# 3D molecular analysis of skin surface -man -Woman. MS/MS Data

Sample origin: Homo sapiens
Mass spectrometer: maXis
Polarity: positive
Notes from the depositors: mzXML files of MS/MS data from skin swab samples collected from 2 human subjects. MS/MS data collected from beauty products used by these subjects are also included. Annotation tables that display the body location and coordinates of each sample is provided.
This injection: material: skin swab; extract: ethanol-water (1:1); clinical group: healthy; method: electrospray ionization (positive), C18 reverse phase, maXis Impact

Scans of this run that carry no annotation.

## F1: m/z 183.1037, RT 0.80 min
Mass	Abund
181.080	1000
141.959	859
140.964	543
136.075	533
165.060	478
128.057	457
123.040	435
146.996	413
155.069	413
129.986	391
116.085	380
128.980	370
165.095	370
142.956	348
145.014	293
116.036	239
97.970	185
119.055	87
147.111	54

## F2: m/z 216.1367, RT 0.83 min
Mass	Abund
214.224	1000
214.253	964
155.012	804
157.078	750
191.983	643
170.055	625
155.069	500
155.101	500
199.923	89

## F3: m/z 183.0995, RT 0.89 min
Mass	Abund
183.100	1000
141.960	388
125.987	381
165.090	381
176.968	336
181.087	336
123.041	321
137.001	321
165.052	306
166.084	291
181.069	269
97.968	261
136.073	261
88.121	246
98.957	224
149.130	224
160.129	134

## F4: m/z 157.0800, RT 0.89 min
Mass	Abund
157.083	1000
110.070	233
112.028	229
127.032	229
109.952	213
115.005	206
141.956	194
141.092	190
97.062	182
115.050	170
118.935	170
99.080	166
94.874	162
135.948	162
127.947	158
130.076	138
139.076	123
141.056	123
132.077	119
130.058	83
139.110	75

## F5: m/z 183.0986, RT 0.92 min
Mass	Abund
183.097	1000
103.052	311
124.024	299
141.956	294
181.044	277
151.075	254
137.097	249
125.980	232
93.043	209
97.064	203
97.966	203
165.090	198
166.076	198
91.050	186
163.061	164
140.006	158
166.094	153

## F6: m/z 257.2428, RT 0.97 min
Mass	Abund
257.247	1000
242.149	336
223.058	329
239.115	329
240.150	322
117.095	308
237.219	308
214.090	301
220.225	288
153.125	274
190.094	267
195.126	253
143.103	233
171.141	219
109.096	192
255.220	185
237.858	158
199.060	82
107.080	48

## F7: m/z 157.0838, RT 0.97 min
Mass	Abund
157.084	1000
117.059	448
126.025	440
110.067	381
117.932	373
113.961	313
130.066	291
141.092	291
132.089	269
140.173	172
141.054	97

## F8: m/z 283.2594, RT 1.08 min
Mass	Abund
281.224	1000
257.250	968
281.122	968
234.030	937
244.954	873
152.151	826
247.246	778
105.070	762
175.099	746
240.002	730
120.078	714
221.044	699
125.095	667
171.139	651
265.247	651
217.038	635
236.983	556
243.231	556
143.959	540
234.082	524
194.005	508
275.228	508
283.263	508
196.131	476
128.982	397
164.978	397
222.090	397
178.962	349

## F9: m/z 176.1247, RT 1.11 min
Mass	Abund
159.073	1000
158.005	613
128.068	400
141.072	347
112.028	327
161.001	327
160.076	300
104.054	293
158.118	287
135.941	273
141.091	260
143.110	260
176.127	260
128.944	247
130.997	240
174.109	220

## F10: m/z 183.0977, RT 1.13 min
Mass	Abund
183.098	1000
141.956	247
159.969	132
97.964	74
151.070	63
167.068	62
181.082	52
112.036	51
141.051	51
123.076	50
136.071	48
139.959	46
160.966	46
157.198	45
167.098	45
114.937	43
129.949	42
89.948	39
162.957	38
181.072	38
176.870	34
164.965	30
166.898	20
162.208	18
160.005	16
144.191	10
164.028	7

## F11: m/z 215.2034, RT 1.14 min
Mass	Abund
169.072	1000
130.995	898
144.978	694
208.268	286
210.100	102

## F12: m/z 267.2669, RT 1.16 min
Mass	Abund
265.172	1000
239.010	824
207.069	770
192.903	757
247.170	743
107.087	689
149.020	675
229.120	648
146.054	635
211.199	621
209.125	594
178.868	581
229.021	500
177.013	473
178.007	446
157.081	392
224.096	392
221.029	311
229.202	284
195.964	216
76.996	122
